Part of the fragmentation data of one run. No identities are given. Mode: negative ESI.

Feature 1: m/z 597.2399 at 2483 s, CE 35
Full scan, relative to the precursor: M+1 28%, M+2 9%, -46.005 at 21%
* 387.2397[234]
* 417.2705[367]
* 429.4018[530]
* 435.4827[373]
* 453.5020[999]
* 463.4818[294]
* 465.3596[755]
* 477.1045[797]
* 478.0081[268]
* 479.4237[190]
* 507.3406[223]
* 509.3431[201]
* 536.4646[285]
* 579.0566[623]

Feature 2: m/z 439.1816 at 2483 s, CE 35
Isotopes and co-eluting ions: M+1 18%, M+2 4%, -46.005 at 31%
* 160.9447[65]
* 233.0335[18]
* 263.1640[19]
* 292.9303[21]
* 307.2960[175]
* 317.0706[13]
* 371.2101[17]
* 379.3143[13]
* 393.3067[999]
* 420.1783[24]
* 421.2203[49]

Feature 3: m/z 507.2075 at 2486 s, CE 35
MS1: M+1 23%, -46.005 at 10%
* 347.3349[17]
* 461.2593[26]
* 462.3835[308]
* 463.2928[999]
* 490.3414[18]
* 491.4422[25]

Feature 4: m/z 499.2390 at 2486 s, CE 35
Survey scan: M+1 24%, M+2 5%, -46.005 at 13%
* 399.2057[83]
* 417.1479[36]
* 427.2662[17]
* 453.4084[999]
* 455.4140[16]
* 461.2011[34]
* 462.7012[22]
* 463.3223[107]
* 481.3135[35]

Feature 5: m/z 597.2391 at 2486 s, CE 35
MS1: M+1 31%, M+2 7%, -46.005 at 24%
* 324.8965[218]
* 357.1113[270]
* 361.1765[293]
* 387.2821[352]
* 408.1149[228]
* 429.4118[215]
* 435.4708[244]
* 453.2643[740]
* 465.3784[999]
* 478.3860[165]
* 495.3040[303]
* 505.0558[244]
* 553.5685[269]
* 579.4627[831]

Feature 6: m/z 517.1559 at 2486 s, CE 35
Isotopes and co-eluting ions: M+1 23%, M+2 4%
* 285.1727[15]
* 399.2070[682]
* 417.2824[228]
* 459.1511[46]
* 473.2441[999]
* 499.3220[602]

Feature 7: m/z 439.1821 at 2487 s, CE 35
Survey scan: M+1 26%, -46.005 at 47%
* 149.0510[24]
* 156.9895[18]
* 159.0125[29]
* 161.0311[245]
* 191.0805[23]
* 233.0967[82]
* 262.8318[23]
* 293.0456[113]
* 307.1890[999]
* 316.8212[35]
* 392.0454[21]
* 393.2615[608]
* 420.2233[32]
* 421.2993[36]

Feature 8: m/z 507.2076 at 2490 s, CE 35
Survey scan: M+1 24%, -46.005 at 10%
* 174.9831[34]
* 331.3384[23]
* 345.3898[11]
* 389.3000[14]
* 428.0256[10]
* 447.3312[31]
* 461.2447[919]
* 462.2645[999]
* 464.2149[20]
* 471.4216[14]
* 489.2676[109]
* 490.4061[51]

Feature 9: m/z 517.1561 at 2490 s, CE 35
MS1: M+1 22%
* 399.2504[698]
* 417.1663[224]
* 459.2610[45]
* 473.1780[999]
* 499.2441[625]

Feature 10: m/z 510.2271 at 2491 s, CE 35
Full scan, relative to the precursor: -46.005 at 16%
* 312.2841[27]
* 347.3635[13]
* 348.2325[37]
* 366.3331[11]
* 378.2909[10]
* 422.3819[13]
* 450.3198[14]
* 463.2526[105]
* 464.2790[999]
* 465.9796[38]
* 467.2837[28]
* 478.2536[12]
* 491.5327[35]
* 492.3438[76]

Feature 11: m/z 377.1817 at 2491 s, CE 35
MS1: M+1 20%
* 118.8999[12]
* 138.0638[12]
* 142.8326[28]
* 161.0428[17]
* 178.9135[115]
* 197.1941[23]
* 215.2551[103]
* 315.2754[16]
* 317.1716[13]
* 331.1844[999]
* 333.2614[35]
* 347.1633[23]
* 359.2912[119]

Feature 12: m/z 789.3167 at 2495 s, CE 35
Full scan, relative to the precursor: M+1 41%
* 325.1540[999]
* 326.1333[94]
* 519.1798[66]
* 613.4640[111]
* 625.1359[204]
* 627.3301[534]
* 657.3533[105]
* 667.5728[111]
* 686.7846[74]
* 698.5613[88]
* 744.2815[127]
* 745.3029[288]
* 753.4506[84]
* 770.6971[145]

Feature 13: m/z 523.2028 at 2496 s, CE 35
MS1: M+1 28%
* 155.0579[42]
* 199.1437[329]
* 229.1118[13]
* 241.0995[35]
* 270.9169[64]
* 301.1630[216]
* 331.1315[11]
* 361.2232[999]
* 505.1564[17]

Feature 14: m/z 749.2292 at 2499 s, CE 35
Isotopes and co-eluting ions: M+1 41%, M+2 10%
* 325.1912[999]
* 587.4042[69]
* 601.3803[14]
* 631.5204[11]
* 659.2181[14]
* 686.4142[11]
* 689.8535[10]
* 705.3062[52]
* 718.7877[11]
* 731.4442[23]

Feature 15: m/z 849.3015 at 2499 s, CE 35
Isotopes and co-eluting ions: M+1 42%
* 325.1749[83]
* 364.8397[72]
* 471.4505[60]
* 501.3564[89]
* 523.2189[999]
* 643.4254[58]
* 672.2543[55]
* 687.3094[54]
* 762.8333[81]
* 804.5370[133]
* 805.5617[215]
* 812.2007[56]
* 830.5020[60]
* 831.5490[84]

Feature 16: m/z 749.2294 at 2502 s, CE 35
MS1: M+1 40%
* 325.2056[999]
* 399.2848[36]
* 417.0399[18]
* 543.7039[12]
* 569.1817[26]
* 587.5099[52]
* 689.2957[11]
* 704.6006[12]
* 705.3314[15]
* 731.4706[38]

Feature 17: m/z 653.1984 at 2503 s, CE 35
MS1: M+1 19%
* 327.2885[81]
* 489.3537[77]
* 491.3978[90]
* 507.2575[559]
* 508.3130[999]
* 509.3288[746]
* 549.4507[100]
* 550.2984[407]
* 551.3325[517]
* 590.5097[234]
* 591.3953[90]
* 609.5676[130]
* 634.3318[92]
* 635.4350[248]

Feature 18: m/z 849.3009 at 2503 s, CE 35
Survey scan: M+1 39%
* 325.2086[194]
* 506.2209[85]
* 523.2134[999]
* 627.1031[58]
* 673.3798[154]
* 686.2497[73]
* 687.4931[62]
* 728.3755[58]
* 732.7059[76]
* 761.4106[139]
* 769.0679[82]
* 789.5514[63]
* 804.9973[216]
* 830.8878[237]

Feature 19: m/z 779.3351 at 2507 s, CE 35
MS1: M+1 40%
* 301.0887[541]
* 325.1376[535]
* 384.2453[407]
* 503.5026[686]
* 580.4680[439]
* 615.2474[958]
* 689.0704[687]
* 693.7497[414]
* 717.5583[486]
* 719.4593[830]
* 734.7451[420]
* 735.4351[479]
* 761.4986[999]
* 762.1682[394]

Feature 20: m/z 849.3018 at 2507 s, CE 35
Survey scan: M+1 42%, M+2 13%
* 325.0349[967]
* 463.1221[103]
* 500.8347[171]
* 502.3555[103]
* 505.1804[116]
* 515.3182[639]
* 523.2326[999]
* 570.1816[160]
* 672.7191[228]
* 686.2097[268]
* 775.6313[176]
* 804.7443[177]
* 805.3473[219]
* 830.4825[382]

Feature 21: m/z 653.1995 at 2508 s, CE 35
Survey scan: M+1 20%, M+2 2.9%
* 326.1835[113]
* 359.3525[103]
* 415.0823[134]
* 473.2753[101]
* 477.3167[113]
* 488.8932[152]
* 491.3412[305]
* 507.3165[138]
* 508.3528[390]
* 509.4184[999]
* 549.2446[109]
* 550.3947[113]
* 551.3328[409]
* 635.4158[203]

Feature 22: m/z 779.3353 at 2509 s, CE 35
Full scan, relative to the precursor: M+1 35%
* 325.2217[580]
* 399.3087[458]
* 415.2634[262]
* 518.4174[292]
* 599.4223[311]
* 615.1403[700]
* 616.9560[278]
* 657.3222[257]
* 659.4528[239]
* 689.3226[360]
* 718.9720[833]
* 719.6900[406]
* 743.4904[462]
* 761.3019[999]

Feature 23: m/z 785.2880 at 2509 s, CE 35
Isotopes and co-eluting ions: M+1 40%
* 285.0753[307]
* 326.1578[274]
* 393.1583[168]
* 457.2792[727]
* 461.2557[193]
* 517.7702[327]
* 576.0846[491]
* 609.5377[784]
* 665.4586[159]
* 699.5117[156]
* 725.3193[312]
* 741.3210[226]
* 751.3566[242]
* 767.4361[999]

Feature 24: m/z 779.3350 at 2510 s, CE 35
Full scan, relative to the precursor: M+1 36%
* 325.2701[999]
* 453.1056[244]
* 571.2580[228]
* 603.5191[357]
* 615.3306[643]
* 617.4091[316]
* 629.4180[256]
* 654.5899[245]
* 659.6163[241]
* 718.3706[441]
* 735.1833[740]
* 743.4440[458]
* 760.4362[236]
* 761.3040[265]

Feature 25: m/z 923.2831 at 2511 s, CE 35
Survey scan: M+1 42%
* 491.4928[380]
* 500.0367[612]
* 596.1190[507]
* 597.2075[382]
* 615.3969[325]
* 715.2225[404]
* 746.2039[410]
* 747.3871[999]
* 757.9966[400]
* 791.9932[357]
* 878.4807[451]
* 879.4733[614]
* 904.4185[796]
* 905.2770[534]

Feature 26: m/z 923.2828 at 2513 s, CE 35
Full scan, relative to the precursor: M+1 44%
* 325.1605[391]
* 585.3602[332]
* 595.9792[577]
* 597.2465[303]
* 631.2114[747]
* 647.6893[434]
* 675.5176[286]
* 761.5292[341]
* 835.4479[258]
* 861.4698[343]
* 878.3380[634]
* 879.5958[999]
* 904.7036[308]
* 905.4066[288]

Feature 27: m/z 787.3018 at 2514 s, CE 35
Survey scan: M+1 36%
* 325.2228[308]
* 459.4380[53]
* 603.5340[48]
* 606.9881[73]
* 660.5292[70]
* 681.5618[39]
* 700.3732[41]
* 701.3762[125]
* 742.0214[42]
* 742.6719[66]
* 743.4178[196]
* 767.0932[65]
* 768.4811[999]
* 769.5206[508]

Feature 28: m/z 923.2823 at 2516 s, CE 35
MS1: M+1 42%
* 325.2594[545]
* 487.3253[400]
* 597.3224[560]
* 617.8774[294]
* 629.4491[999]
* 746.5878[283]
* 747.4332[540]
* 801.5303[311]
* 878.1029[350]
* 879.4999[463]
* 887.4337[381]
* 890.4361[331]
* 904.4860[477]
* 905.4396[402]

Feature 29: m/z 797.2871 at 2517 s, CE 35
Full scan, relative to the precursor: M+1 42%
* 325.0321[53]
* 367.4199[95]
* 427.1879[194]
* 470.4788[150]
* 471.2593[78]
* 643.3021[90]
* 675.3101[999]
* 676.4302[285]
* 710.4102[247]
* 711.4570[271]
* 752.5280[84]
* 753.4648[322]
* 778.2487[67]
* 779.5757[116]

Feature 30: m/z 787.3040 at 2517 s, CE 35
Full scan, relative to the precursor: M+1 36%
* 250.1433[50]
* 325.1001[472]
* 369.1833[75]
* 461.2571[61]
* 579.5987[99]
* 625.4544[76]
* 665.3596[50]
* 667.5378[75]
* 742.0278[231]
* 742.6382[107]
* 743.4449[95]
* 767.3393[312]
* 768.5157[999]
* 769.5211[417]

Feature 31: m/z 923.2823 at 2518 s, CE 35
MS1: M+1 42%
* 306.3505[686]
* 480.2128[632]
* 552.4218[699]
* 597.9348[994]
* 598.5494[771]
* 672.5618[440]
* 681.8855[708]
* 686.1447[512]
* 748.5278[568]
* 761.3691[607]
* 879.4736[999]
* 892.3848[787]
* 905.1993[451]
* 906.2935[436]

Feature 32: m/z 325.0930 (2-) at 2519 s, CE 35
* 97.0536[16]
* 100.9092[109]
* 112.9984[69]
* 119.0510[520]
* 124.9576[10]
* 142.9830[41]
* 158.9928[62]
* 161.0548[409]
* 163.0929[999]

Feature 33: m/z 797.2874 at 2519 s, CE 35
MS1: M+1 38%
* 379.1359[242]
* 427.0998[591]
* 470.3932[188]
* 471.2177[238]
* 621.4640[124]
* 675.3577[856]
* 676.3091[341]
* 709.1498[158]
* 710.2386[305]
* 711.3456[516]
* 753.2262[999]
* 767.4944[176]
* 775.6230[103]
* 779.5200[215]

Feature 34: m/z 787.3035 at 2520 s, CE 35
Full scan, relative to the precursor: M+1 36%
* 325.2312[716]
* 436.1793[60]
* 461.2294[80]
* 563.2922[89]
* 579.0312[89]
* 580.3480[62]
* 597.5402[180]
* 607.3222[51]
* 623.3777[67]
* 742.3660[417]
* 743.3309[305]
* 767.3104[112]
* 768.4922[999]
* 769.6201[682]

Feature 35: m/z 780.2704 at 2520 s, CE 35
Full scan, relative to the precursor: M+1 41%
* 325.1979[999]
* 422.1602[23]
* 453.4433[26]
* 454.3912[26]
* 617.1938[35]
* 654.3462[23]
* 671.4825[22]
* 682.8822[23]
* 719.5228[39]
* 735.2758[27]
* 743.5414[40]
* 744.4896[44]
* 761.4377[45]
* 762.2902[47]

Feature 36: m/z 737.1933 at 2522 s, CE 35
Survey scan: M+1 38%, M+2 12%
* 309.0303[246]
* 326.8335[227]
* 339.2584[369]
* 561.3110[231]
* 574.2485[423]
* 575.3178[554]
* 598.6061[303]
* 616.1785[247]
* 617.2402[225]
* 645.4242[489]
* 693.3322[513]
* 717.4232[271]
* 718.3029[261]
* 719.3030[999]

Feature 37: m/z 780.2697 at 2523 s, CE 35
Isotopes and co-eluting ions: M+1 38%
* 325.1487[999]
* 617.8629[46]
* 661.8016[35]
* 689.2792[57]
* 690.1210[42]
* 693.0463[33]
* 719.3894[103]
* 720.3778[28]
* 735.5502[86]
* 736.4250[88]
* 743.4563[58]
* 744.2989[43]
* 761.3947[53]
* 762.3605[98]

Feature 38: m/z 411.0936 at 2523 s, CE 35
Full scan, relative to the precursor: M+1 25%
* 171.0966[14]
* 230.9648[26]
* 279.0633[28]
* 305.0643[12]
* 307.2885[31]
* 317.2357[22]
* 322.9813[19]
* 325.2776[22]
* 351.2414[41]
* 367.1810[999]
* 377.4043[39]
* 389.3004[28]
* 392.3933[38]
* 393.0826[49]

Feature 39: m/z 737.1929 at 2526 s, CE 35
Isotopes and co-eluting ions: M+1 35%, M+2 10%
* 399.3004[222]
* 560.3310[191]
* 561.5787[329]
* 573.3038[200]
* 574.2218[999]
* 575.3774[412]
* 601.5420[200]
* 615.3164[709]
* 616.3232[209]
* 631.2856[210]
* 645.3815[423]
* 692.2405[654]
* 693.1448[733]
* 719.3236[638]

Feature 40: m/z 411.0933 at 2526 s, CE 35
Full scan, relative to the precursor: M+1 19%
* 189.1524[42]
* 192.0330[36]
* 206.9626[107]
* 217.0933[22]
* 240.7238[68]
* 246.0649[16]
* 249.2066[54]
* 281.3216[20]
* 305.1172[12]
* 323.1720[18]
* 367.1671[999]
* 369.1008[14]
* 392.2690[58]
* 393.4043[31]

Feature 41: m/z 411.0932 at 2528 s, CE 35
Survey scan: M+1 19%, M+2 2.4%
* 154.0291[30]
* 191.9313[28]
* 201.2044[20]
* 205.0513[27]
* 206.9102[104]
* 228.1050[20]
* 241.0431[48]
* 242.1964[33]
* 247.9963[21]
* 327.2566[53]
* 366.0907[51]
* 367.1677[999]
* 382.0022[75]

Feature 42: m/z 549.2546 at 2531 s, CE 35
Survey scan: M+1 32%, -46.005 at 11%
* 191.0651[141]
* 327.2381[181]
* 417.4321[572]
* 427.4702[343]
* 431.2691[215]
* 445.0109[129]
* 463.3392[320]
* 471.6658[182]
* 489.1735[999]
* 505.4100[451]
* 507.3361[217]
* 513.5045[339]
* 517.5483[148]
* 531.4774[520]

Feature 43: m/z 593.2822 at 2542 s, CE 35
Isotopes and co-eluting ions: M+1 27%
* 416.2856[71]
* 417.4084[335]
* 431.4536[67]
* 461.3679[105]
* 471.1480[130]
* 472.2531[999]
* 473.3923[246]
* 503.2465[220]
* 513.2989[167]
* 515.6599[77]
* 547.4320[878]
* 549.3958[958]
* 574.4124[230]
* 575.4702[746]

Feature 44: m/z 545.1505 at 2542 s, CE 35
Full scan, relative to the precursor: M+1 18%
* 161.0198[96]
* 174.9430[228]
* 193.0166[546]
* 201.1011[105]
* 235.1183[195]
* 275.2229[107]
* 335.1259[238]
* 337.2024[408]
* 355.2026[172]
* 399.2090[289]
* 427.2253[119]
* 483.1517[173]
* 485.3393[391]
* 527.3077[999]

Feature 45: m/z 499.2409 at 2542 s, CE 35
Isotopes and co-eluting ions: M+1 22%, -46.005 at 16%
* 290.8937[22]
* 347.6552[19]
* 419.1497[10]
* 453.2821[999]
* 454.2991[22]
* 455.2908[68]
* 461.3655[146]
* 463.4095[82]
* 481.2014[43]
* 490.2637[18]

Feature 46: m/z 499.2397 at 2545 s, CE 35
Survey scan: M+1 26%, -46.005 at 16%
* 367.2875[12]
* 399.1494[16]
* 453.3894[999]
* 455.2796[22]
* 461.2767[80]
* 463.3304[41]

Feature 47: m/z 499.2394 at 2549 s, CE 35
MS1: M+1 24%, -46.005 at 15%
* 453.3216[999]
* 455.2882[16]
* 461.3700[73]
* 463.3382[17]

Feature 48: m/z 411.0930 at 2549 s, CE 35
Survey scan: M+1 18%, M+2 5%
* 204.7598[222]
* 207.0408[535]
* 223.0236[151]
* 235.2236[149]
* 249.1670[300]
* 278.9626[157]
* 315.3084[83]
* 351.1255[88]
* 367.2860[999]
* 375.4431[218]
* 380.3487[117]
* 392.4589[137]
* 393.2021[289]
* 401.9759[114]

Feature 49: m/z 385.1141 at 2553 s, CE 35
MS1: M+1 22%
* 249.1440[85]
* 267.1730[999]
* 339.2393[11]

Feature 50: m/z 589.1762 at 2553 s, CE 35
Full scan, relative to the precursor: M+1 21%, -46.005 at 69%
* 173.1262[178]
* 251.2434[69]
* 301.1237[216]
* 389.3372[49]
* 413.1812[279]
* 414.2267[558]
* 415.2189[121]
* 431.2014[447]
* 432.1914[999]
* 433.2070[319]
* 450.3755[165]
* 545.2565[122]
* 570.2615[108]
* 571.4073[213]

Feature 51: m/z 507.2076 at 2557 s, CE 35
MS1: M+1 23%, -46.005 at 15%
* 461.2881[999]

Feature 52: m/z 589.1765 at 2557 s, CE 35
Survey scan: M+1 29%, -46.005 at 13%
* 173.0598[145]
* 301.2318[323]
* 371.1481[71]
* 389.3365[138]
* 413.1606[322]
* 414.2545[727]
* 415.2620[242]
* 431.1857[550]
* 432.2072[999]
* 433.2359[377]
* 449.3880[118]
* 450.3336[200]
* 545.3586[139]
* 571.3603[230]

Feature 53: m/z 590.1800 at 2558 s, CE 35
* 239.0987[158]
* 301.1312[999]
* 302.2196[192]
* 389.2460[147]
* 413.3376[202]
* 414.1663[189]
* 415.2253[411]
* 432.2232[441]
* 433.2719[905]
* 434.2415[196]
* 545.2111[241]
* 546.1151[159]
* 571.2667[342]
* 572.3348[313]

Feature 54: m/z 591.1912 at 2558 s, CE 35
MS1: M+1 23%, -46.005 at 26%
* 301.2269[162]
* 302.2187[120]
* 383.1220[115]
* 415.1934[296]
* 416.3245[179]
* 434.4457[103]
* 485.4162[100]
* 507.2021[152]
* 531.4802[249]
* 545.3552[100]
* 546.2357[208]
* 547.2866[999]
* 572.4035[271]
* 573.3766[537]

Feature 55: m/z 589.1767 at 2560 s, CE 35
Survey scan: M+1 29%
* 173.2174[264]
* 174.0229[121]
* 301.1624[941]
* 389.3084[194]
* 413.2361[261]
* 414.2036[544]
* 415.1929[509]
* 431.2419[268]
* 432.2396[999]
* 433.3456[802]
* 450.3159[197]
* 451.3202[118]
* 545.2864[533]
* 571.3473[469]

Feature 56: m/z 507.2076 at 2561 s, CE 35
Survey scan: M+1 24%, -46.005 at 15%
* 461.2449[999]

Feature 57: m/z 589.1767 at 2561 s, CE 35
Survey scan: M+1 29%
* 173.0829[149]
* 301.0786[999]
* 302.2640[316]
* 389.2014[226]
* 413.2274[187]
* 414.2333[232]
* 415.2099[451]
* 432.1684[329]
* 433.2095[886]
* 451.4202[186]
* 545.2858[261]
* 546.4240[203]
* 571.2313[457]
* 572.3785[192]

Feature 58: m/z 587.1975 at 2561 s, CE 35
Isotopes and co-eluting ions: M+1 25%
* 173.0321[121]
* 215.2320[23]
* 245.0790[10]
* 299.1706[25]
* 305.1541[14]
* 347.2506[11]
* 413.1877[614]
* 431.2087[999]
* 449.2442[181]
* 569.2744[24]

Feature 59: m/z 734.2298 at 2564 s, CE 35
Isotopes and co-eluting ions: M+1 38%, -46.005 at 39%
* 269.1591[740]
* 270.2755[384]
* 373.1920[477]
* 572.3052[405]
* 606.3628[440]
* 607.4432[597]
* 613.2642[534]
* 672.3156[476]
* 688.5898[519]
* 689.3335[999]
* 690.4035[954]
* 712.3726[437]
* 715.5877[454]
* 716.3035[455]

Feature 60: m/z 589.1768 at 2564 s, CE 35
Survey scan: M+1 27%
* 301.1307[999]
* 302.2122[235]
* 413.8739[355]
* 415.2010[644]
* 416.3445[176]
* 431.7089[243]
* 433.3211[638]
* 434.2994[332]
* 531.2882[188]
* 545.3054[324]
* 546.3043[292]
* 560.3051[314]
* 571.3803[261]
* 572.2920[483]

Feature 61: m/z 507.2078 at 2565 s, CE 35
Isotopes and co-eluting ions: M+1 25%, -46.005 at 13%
* 461.2778[999]

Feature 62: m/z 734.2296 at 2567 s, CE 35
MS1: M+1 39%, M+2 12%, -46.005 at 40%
* 269.0443[665]
* 375.2354[252]
* 526.3762[345]
* 564.0075[361]
* 565.4034[282]
* 583.3143[256]
* 606.1378[588]
* 607.3539[671]
* 613.4721[330]
* 688.3461[290]
* 689.4545[839]
* 690.4769[999]
* 715.4283[593]
* 716.4109[330]

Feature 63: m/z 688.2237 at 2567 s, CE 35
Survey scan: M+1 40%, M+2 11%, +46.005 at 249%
* 269.0453[746]
* 311.1189[65]
* 341.0103[10]
* 401.2940[11]
* 431.1359[47]
* 443.2587[82]
* 473.3132[11]
* 538.2686[39]
* 545.2783[217]
* 556.2589[387]
* 563.2401[999]
* 605.3244[169]
* 642.1929[15]

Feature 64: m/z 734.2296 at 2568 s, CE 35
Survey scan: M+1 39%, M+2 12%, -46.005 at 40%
* 213.8745[671]
* 379.0159[581]
* 497.8253[495]
* 547.1893[745]
* 548.7905[532]
* 573.4106[970]
* 600.1611[684]
* 611.4490[783]
* 614.4344[658]
* 649.3411[514]
* 674.1511[501]
* 688.3019[656]
* 699.5572[999]
* 708.8954[739]

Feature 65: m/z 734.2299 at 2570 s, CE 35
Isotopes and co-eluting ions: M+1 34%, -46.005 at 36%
* 269.1349[459]
* 270.2072[352]
* 417.0402[262]
* 547.0351[258]
* 564.3455[610]
* 565.4567[468]
* 606.3427[617]
* 607.2680[327]
* 613.1945[999]
* 689.3550[795]
* 690.4631[740]
* 694.6328[434]
* 698.5634[260]
* 715.3564[419]

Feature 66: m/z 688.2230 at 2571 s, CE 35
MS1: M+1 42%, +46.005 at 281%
* 269.0822[733]
* 311.0952[53]
* 413.3010[11]
* 431.2836[31]
* 443.1838[80]
* 538.3134[28]
* 545.2480[186]
* 556.3184[412]
* 563.3157[999]
* 605.3030[142]
* 642.0410[10]

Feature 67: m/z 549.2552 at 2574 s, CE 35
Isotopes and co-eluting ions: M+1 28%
* 269.0322[111]
* 373.3194[827]
* 387.3977[999]
* 391.2515[303]
* 417.2433[108]
* 430.4772[112]
* 461.2927[297]
* 465.2938[139]
* 487.4119[444]
* 489.4802[661]
* 503.3146[706]
* 507.4650[101]
* 522.0745[157]
* 531.2148[550]

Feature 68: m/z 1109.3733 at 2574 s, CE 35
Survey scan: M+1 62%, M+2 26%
* 331.2422[143]
* 447.4755[93]
* 595.5192[653]
* 635.3860[274]
* 751.3002[106]
* 933.3778[999]
* 934.1628[175]
* 991.5099[80]
* 1035.2556[132]
* 1049.2517[195]
* 1056.7174[115]
* 1075.7876[106]
* 1091.5317[67]

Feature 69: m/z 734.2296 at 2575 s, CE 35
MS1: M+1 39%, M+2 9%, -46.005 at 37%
* 387.3789[170]
* 525.2852[234]
* 559.3835[421]
* 573.1257[168]
* 578.4542[256]
* 591.2891[179]
* 608.4911[166]
* 613.1836[254]
* 614.1348[214]
* 615.4239[203]
* 691.3297[589]
* 699.6242[223]
* 703.4767[364]
* 717.2850[999]

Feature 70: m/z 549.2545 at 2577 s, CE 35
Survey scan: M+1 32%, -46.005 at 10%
* 203.0700[249]
* 345.3555[214]
* 355.2697[248]
* 373.2768[889]
* 387.3064[430]
* 391.4219[146]
* 429.2279[110]
* 489.5267[395]
* 503.3219[242]
* 505.2542[950]
* 506.6057[72]
* 507.4634[499]
* 531.4156[999]
* 533.9338[118]

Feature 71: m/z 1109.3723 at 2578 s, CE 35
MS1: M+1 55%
* 394.8177[999]
* 933.7422[433]
* 949.7263[429]
* 1003.8811[339]
* 1065.2844[690]
* 1091.5461[899]

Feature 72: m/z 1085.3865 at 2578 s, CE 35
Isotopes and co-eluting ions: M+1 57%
* 725.3570[728]
* 734.1021[402]
* 763.4153[355]
* 767.1419[299]
* 789.4116[227]
* 879.3048[194]
* 887.6620[248]
* 907.3448[577]
* 908.2191[150]
* 923.5499[999]
* 925.0277[758]
* 1037.6398[340]
* 1040.9751[920]
* 1049.5020[308]

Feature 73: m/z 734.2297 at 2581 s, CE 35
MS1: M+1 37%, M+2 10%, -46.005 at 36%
* 269.0246[524]
* 270.0894[311]
* 271.1459[367]
* 547.2040[363]
* 564.3179[273]
* 565.2755[772]
* 573.2813[525]
* 607.2449[961]
* 608.1728[556]
* 649.2001[261]
* 673.3559[308]
* 691.0616[999]
* 716.4040[270]
* 717.3867[673]

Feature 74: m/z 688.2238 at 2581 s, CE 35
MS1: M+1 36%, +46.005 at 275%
* 269.1278[739]
* 311.1013[50]
* 431.1569[34]
* 443.1426[66]
* 538.2634[32]
* 545.3369[227]
* 556.2693[391]
* 563.2255[999]
* 564.2468[16]
* 605.1689[180]
* 643.2111[13]
* 670.5436[11]

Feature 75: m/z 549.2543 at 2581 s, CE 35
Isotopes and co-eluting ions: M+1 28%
* 387.1765[203]
* 417.4343[105]
* 445.1710[49]
* 487.3698[123]
* 502.7217[34]
* 503.3437[999]
* 505.3645[141]
* 507.2810[57]
* 508.5035[36]
* 513.2664[95]
* 516.9465[39]
* 519.2853[43]
* 531.3655[328]
* 532.2900[50]

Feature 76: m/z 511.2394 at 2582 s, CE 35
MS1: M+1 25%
* 174.9698[57]
* 213.2281[42]
* 226.9195[28]
* 335.3263[151]
* 337.3370[28]
* 349.2729[152]
* 431.3445[114]
* 443.1790[29]
* 451.3113[155]
* 464.3787[124]
* 465.3032[999]
* 467.2370[72]
* 475.1143[28]
* 493.4061[179]

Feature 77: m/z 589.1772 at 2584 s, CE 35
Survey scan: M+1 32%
* 283.1930[136]
* 301.1373[999]
* 389.3155[222]
* 393.3376[171]
* 399.4356[218]
* 413.3614[184]
* 431.2689[159]
* 432.2587[318]
* 493.3135[203]
* 515.3964[248]
* 529.3891[185]
* 543.2922[397]
* 545.3474[526]
* 571.3306[663]

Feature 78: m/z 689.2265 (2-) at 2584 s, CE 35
* 269.1138[818]
* 270.2122[161]
* 311.1109[91]
* 431.2652[25]
* 443.2343[98]
* 538.3960[25]
* 545.2336[171]
* 546.3553[77]
* 556.2850[394]
* 557.3657[177]
* 563.2530[999]
* 564.3107[389]
* 605.2880[163]
* 606.3148[52]

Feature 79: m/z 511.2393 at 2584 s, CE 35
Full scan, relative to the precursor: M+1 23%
* 174.9082[59]
* 213.0695[88]
* 227.1287[48]
* 335.3519[124]
* 349.2210[125]
* 431.1862[57]
* 451.4471[156]
* 464.4633[212]
* 465.3234[999]
* 466.3610[39]
* 467.3218[58]
* 475.3381[38]
* 492.2679[47]
* 493.3154[181]

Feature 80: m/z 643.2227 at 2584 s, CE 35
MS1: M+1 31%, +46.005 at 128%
* 373.0271[58]
* 448.4553[39]
* 457.2153[52]
* 465.3462[368]
* 466.3688[999]
* 467.5023[231]
* 481.4871[43]
* 498.3801[46]
* 555.4646[70]
* 580.5938[35]
* 581.7171[49]
* 583.3185[51]
* 624.4155[133]
* 625.3682[105]

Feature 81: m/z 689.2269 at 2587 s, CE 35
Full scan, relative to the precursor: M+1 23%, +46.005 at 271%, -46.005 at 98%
* 269.0743[811]
* 270.1169[172]
* 311.1792[70]
* 431.2869[35]
* 443.1998[85]
* 538.3116[20]
* 545.2139[157]
* 546.3278[78]
* 556.3160[411]
* 557.3582[154]
* 563.2536[999]
* 564.3032[374]
* 605.2197[135]
* 606.2217[53]

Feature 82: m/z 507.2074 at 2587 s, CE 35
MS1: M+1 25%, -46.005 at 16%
* 240.9873[28]
* 272.1432[58]
* 309.3665[27]
* 332.8809[25]
* 337.2925[14]
* 345.3620[14]
* 405.1944[17]
* 446.3447[48]
* 447.3283[47]
* 460.7312[43]
* 461.3440[999]
* 470.1713[14]
* 488.3967[148]
* 489.4450[81]

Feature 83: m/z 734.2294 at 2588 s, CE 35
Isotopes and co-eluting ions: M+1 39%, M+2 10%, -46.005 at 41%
* 548.3187[117]
* 560.3463[999]
* 565.3073[206]
* 566.3873[196]
* 603.2384[102]
* 608.3562[107]
* 615.3701[131]
* 616.1701[98]
* 646.3764[110]
* 673.2745[101]
* 691.8063[152]
* 692.4706[115]
* 717.6705[190]
* 718.3953[173]

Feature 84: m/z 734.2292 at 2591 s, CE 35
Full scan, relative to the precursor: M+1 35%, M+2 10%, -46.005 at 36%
* 269.0598[707]
* 270.1000[522]
* 271.1798[114]
* 462.2047[159]
* 463.2159[166]
* 464.4083[87]
* 546.2635[374]
* 547.3288[290]
* 563.2326[322]
* 564.2829[828]
* 565.3685[731]
* 605.2523[272]
* 606.2495[999]
* 607.2656[913]

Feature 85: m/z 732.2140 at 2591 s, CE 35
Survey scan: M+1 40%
* 269.0946[561]
* 311.1727[15]
* 443.1375[16]
* 462.3387[174]
* 473.3297[15]
* 545.2322[350]
* 563.2518[894]
* 569.2613[12]
* 605.3061[999]
* 688.3675[15]
* 714.2620[36]

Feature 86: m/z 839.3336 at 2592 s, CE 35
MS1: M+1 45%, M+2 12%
* 682.4219[19]
* 747.4007[256]
* 779.3582[604]
* 789.4501[93]
* 807.3859[999]
* 821.3104[127]

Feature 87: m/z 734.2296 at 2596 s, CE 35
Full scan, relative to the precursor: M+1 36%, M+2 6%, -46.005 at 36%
* 269.0854[420]
* 270.1486[450]
* 462.2744[126]
* 463.3932[175]
* 464.3274[136]
* 545.4423[130]
* 546.2975[319]
* 547.3284[204]
* 563.2712[287]
* 564.2656[905]
* 565.3749[464]
* 605.3325[294]
* 606.2285[999]
* 607.2459[517]

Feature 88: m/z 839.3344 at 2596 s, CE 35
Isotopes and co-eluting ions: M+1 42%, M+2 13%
* 682.2782[28]
* 747.4739[234]
* 779.3681[615]
* 789.3809[87]
* 795.4775[13]
* 807.4293[999]
* 821.3078[124]

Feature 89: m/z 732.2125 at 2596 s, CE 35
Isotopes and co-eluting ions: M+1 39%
* 269.0526[647]
* 443.1276[13]
* 462.2953[212]
* 545.2491[310]
* 563.2558[985]
* 569.3496[53]
* 570.4262[23]
* 605.2277[999]
* 687.3939[18]
* 688.3587[20]
* 713.4141[13]
* 714.4136[25]

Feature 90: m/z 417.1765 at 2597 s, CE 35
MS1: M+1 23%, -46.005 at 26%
* 149.8885[121]
* 161.0180[431]
* 179.2289[165]
* 213.0276[232]
* 237.1331[999]
* 241.0705[279]
* 255.2505[601]
* 283.3229[113]
* 335.7094[248]
* 355.2660[435]
* 359.2968[143]
* 371.4448[550]
* 373.2571[717]
* 399.3252[659]

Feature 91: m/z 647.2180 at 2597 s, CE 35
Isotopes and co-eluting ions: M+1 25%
* 323.1882[33]
* 341.1453[999]
* 383.1842[222]
* 399.1564[14]
* 423.0905[21]
* 427.3066[70]
* 466.7490[15]
* 471.4471[27]
* 485.0700[183]
* 526.9021[18]
* 559.6315[18]
* 587.3220[16]
* 603.5870[32]
* 629.2855[81]

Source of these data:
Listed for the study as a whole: Petroselinum crispum, blank sample
Mass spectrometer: LTQ-FT (Thermo Fisher Scientific)
Sample: cultivar: Paramount; treatment: cultivation shelf grown; tissue: shoot
Dataset: LC-MS analysis of parsley
